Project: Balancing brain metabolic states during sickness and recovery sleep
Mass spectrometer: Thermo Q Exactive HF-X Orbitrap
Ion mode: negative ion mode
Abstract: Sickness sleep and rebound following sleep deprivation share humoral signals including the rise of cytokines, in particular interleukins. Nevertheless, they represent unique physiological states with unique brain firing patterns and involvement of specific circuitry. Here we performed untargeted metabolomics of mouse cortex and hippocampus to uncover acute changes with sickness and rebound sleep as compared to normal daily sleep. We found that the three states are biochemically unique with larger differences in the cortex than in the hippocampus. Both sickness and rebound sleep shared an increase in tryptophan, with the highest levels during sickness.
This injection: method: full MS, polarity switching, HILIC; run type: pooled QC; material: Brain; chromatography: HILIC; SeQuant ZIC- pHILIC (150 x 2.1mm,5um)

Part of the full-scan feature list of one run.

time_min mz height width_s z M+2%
2.93 187.097 4.7e5 6 - -
2.93 127.040 4.6e5 12 - -
2.93 253.217 4.3e5 62 - -
2.93 201.077 4.2e5 11 - -
2.93 177.042 3.9e5 6 - -
2.93 316.140 3.8e5 8 - -
2.93 251.104 3.8e5 12 - -
2.93 227.105 3.7e5 16 - -
2.93 154.051 3.7e5 8 - -
2.93 185.046 3.2e5 4 - -
2.93 127.076 3.1e5 63 - -
2.93 141.056 3.0e5 9 - -
2.95 101.061 4.4e6 9 - -
2.95 111.009 3.2e6 4 - -
2.95 134.047 2.8e6 4 - -
2.95 132.012 1.7e6 3 1 -
2.95 137.036 1.6e6 4 - -
2.95 111.020 1.4e6 4 - -
2.95 143.071 1.2e6 6 - -
2.95 180.034 1.2e6 4 - -
2.95 306.076 1.0e6 4 - -
2.95 131.071 1.0e6 4 - -
2.95 145.050 1.0e6 9 - -
2.95 241.083 8.1e5 6 - -
2.95 227.587 7.9e5 3 - -
2.95 213.012 7.5e5 3 - -
2.95 172.098 7.3e5 3 - -
2.95 311.654 6.8e5 3 - -
2.95 470.197 5.1e5 4 - -
2.95 771.931 4.7e5 3 - -
2.95 145.087 4.4e5 4 - -
2.95 145.014 4.1e5 6 - -
2.95 173.009 3.7e5 3 - -
2.95 185.082 3.6e5 16 - -
2.95 472.212 3.6e5 3 - -
2.95 568.268 3.3e5 6 - -
2.95 248.592 3.1e5 3 - -
2.95 437.074 3.0e5 4 - -
2.96 115.076 4.8e6 9 - -
2.96 93.034 4.1e6 13 - -
2.96 143.108 3.3e6 4 - -
2.96 152.535 2.7e6 4 - -
2.96 121.052 1.6e6 3 - -
2.96 91.030 1.3e6 3 - -
2.96 130.051 1.2e6 4 - -
2.96 151.051 1.1e6 4 - -
2.96 133.052 1.0e6 4 - -
2.96 172.063 4.0e5 4 - -
2.98 129.092 2.4e6 15 - -
2.98 89.017 3.1e5 6 - -
3.00 96.970 1.8e6 30 - -
3.00 378.241 1.3e6 9 1 -
3.04 87.009 2.6e6 7 - -
3.04 432.181 6.2e5 12 - -
3.06 166.018 2.6e6 6 - -
3.06 170.997 5.3e5 22 - -
3.08 101.061 4.5e6 12 - -
3.08 143.108 3.4e6 10 - -
3.10 129.019 3.7e6 20 - -
3.10 73.029 3.0e6 13 - -
3.10 171.139 1.7e6 53 - -
3.10 917.480 3.1e5 10 1 -
3.11 255.233 4.5e6 74 - -
3.11 85.029 1.5e6 9 - -
3.13 146.082 4.1e5 16 - -
3.15 138.019 3.3e6 13 - -
3.15 187.042 1.2e6 8 - -
3.15 88.040 4.1e5 24 - -
3.15 309.112 3.2e5 17 - -
3.17 121.029 4.5e6 10 - -
3.17 91.028 2.5e6 6 - -
3.17 76.970 5.9e5 88 - -
3.19 103.040 2.4e6 12 - -
3.19 221.030 4.3e5 13 - -
3.19 181.050 4.0e5 10 - -
3.21 150.989 4.5e5 9 - -
3.23 168.999 2.1e6 8 - -
3.23 85.029 1.5e6 6 - -
3.23 221.012 6.9e5 11 - -
3.24 157.123 4.8e6 48 - -
3.24 143.108 3.6e6 34 - -
3.24 138.019 3.4e6 3 - -
3.26 101.061 4.5e6 28 - -
3.26 103.040 2.1e6 13 - -
3.26 353.145 6.3e5 12 1 -
3.36 115.076 5.0e6 24 - -
3.36 157.123 4.4e6 6 - -
3.36 128.035 4.3e6 42 - -
3.36 138.019 3.5e6 27 - -
3.36 84.009 1.3e6 25 - -
3.36 281.099 3.3e5 10 - -
3.38 107.036 1.3e6 4 - -
3.38 109.041 1.2e6 6 - -
3.38 132.057 1.1e6 8 - -
3.38 145.052 5.5e5 20 - -
3.38 131.036 5.1e5 8 - -
3.38 130.041 4.9e5 18 - -
3.38 110.036 4.7e5 11 - -
3.38 163.063 4.6e5 11 - -
3.38 133.052 4.5e5 11 - -
3.38 105.046 4.1e5 16 - -
3.38 118.041 4.0e5 8 - -
3.38 159.067 3.3e5 11 - -
3.41 111.020 5.0e6 10 - -
3.41 93.034 4.7e6 44 - -
3.41 157.123 4.7e6 17 - -
3.43 86.025 3.1e5 8 - -
3.45 89.029 2.5e6 7 1 21
3.45 236.005 1.0e6 15 - -
3.45 273.076 8.1e5 12 - -
3.45 156.963 5.0e5 11 - -
3.45 169.098 4.2e5 48 - -
3.45 146.966 3.8e5 8 - -
3.47 89.009 1.5e6 6 - -
3.49 89.039 1.9e6 7 - -
3.49 289.037 7.2e5 20 - -
3.51 89.027 4.9e6 13 - -
3.51 89.009 2.1e6 9 - -
3.51 163.061 5.2e5 20 - -
3.51 166.051 3.5e5 49 - -
3.51 115.021 3.4e5 22 - -
3.53 83.025 1.9e6 9 - -
3.53 107.036 1.2e6 9 - -
3.53 134.036 4.7e5 30 - -
3.54 87.009 4.4e6 17 - -
3.54 88.597 3.1e5 8 - -
3.56 89.269 1.5e6 18 - -
3.56 88.780 1.4e6 17 - -
3.56 246.905 3.1e5 227 - -
3.60 179.056 1.1e6 20 - -
3.60 160.061 8.3e5 12 - -
3.60 92.022 4.2e5 203 - -
3.60 139.023 3.9e5 24 - -
3.62 181.050 3.3e6 4 - -
3.62 142.051 3.7e5 16 - -
3.64 178.018 1.7e6 10 - -
3.66 129.019 4.0e6 21 - -
3.66 101.024 1.2e6 73 - -
3.66 377.041 6.2e5 11 - -
3.66 297.153 3.2e5 11 - -
3.68 85.029 1.5e6 29 - -
3.68 282.280 3.4e5 51 - -
3.71 171.139 1.8e6 25 - -
3.71 135.045 4.9e5 11 - -
3.71 96.977 4.8e5 135 - -
3.73 219.175 3.7e6 58 - -
3.73 223.119 4.5e5 13 - -
3.75 186.045 4.8e6 5 - -
3.75 89.018 2.5e6 6 - -
3.75 96.969 2.0e6 49 - -
3.75 89.032 1.9e6 6 - -
3.75 132.057 1.3e6 5 - -
3.75 148.052 8.3e5 5 - -
3.75 145.052 8.1e5 7 - -
3.75 163.062 7.6e5 5 - -
3.75 121.052 7.3e5 5 - -
3.75 131.036 5.3e5 5 - -
3.75 147.068 4.7e5 5 - -
3.75 177.078 4.4e5 7 - -
3.75 171.066 4.2e5 15 - -
3.75 159.068 4.1e5 5 - -
3.75 162.067 3.6e5 7 - -
3.75 121.041 3.3e5 31 - -
3.77 125.024 3.5e5 15 - -
3.77 172.958 3.0e5 17 - -
3.79 89.031 1.6e6 5 - -
3.81 101.061 4.5e6 10 - -
3.81 138.020 3.5e6 9 - -
3.81 143.108 3.5e6 11 - -
3.81 103.040 2.7e6 9 1 -
3.83 93.034 4.7e6 25 - -
3.83 73.029 3.2e6 36 - -
3.83 85.029 1.7e6 9 - -
3.88 187.042 3.8e6 4 - -
3.88 109.041 2.4e6 6 - -
3.88 83.025 1.9e6 9 - -
3.88 107.036 1.9e6 9 - -
3.88 91.030 1.3e6 4 - -
3.88 132.057 1.2e6 4 - -
3.88 92.025 1.1e6 6 - -
3.88 82.041 1.0e6 4 - -
3.88 145.052 1.0e6 3 - -
3.88 136.051 9.9e5 4 - -
3.88 163.062 8.4e5 6 - -
3.88 148.051 8.3e5 4 - -
3.88 121.052 8.1e5 4 - -
3.88 186.045 8.0e5 4 - -
3.88 120.057 7.4e5 6 - -
3.88 133.052 7.1e5 3 - -
3.88 130.041 6.8e5 4 - -
3.88 150.067 6.1e5 4 - -
3.88 107.044 6.1e5 6 - -
3.88 110.036 6.0e5 6 - -
3.88 111.056 5.4e5 6 - -
3.88 147.067 5.1e5 4 - -
3.88 118.041 4.7e5 4 - -
3.88 122.036 4.6e5 6 - -
3.88 171.068 4.3e5 7 - -
3.88 157.052 4.2e5 6 - -
3.88 177.078 4.1e5 4 - -
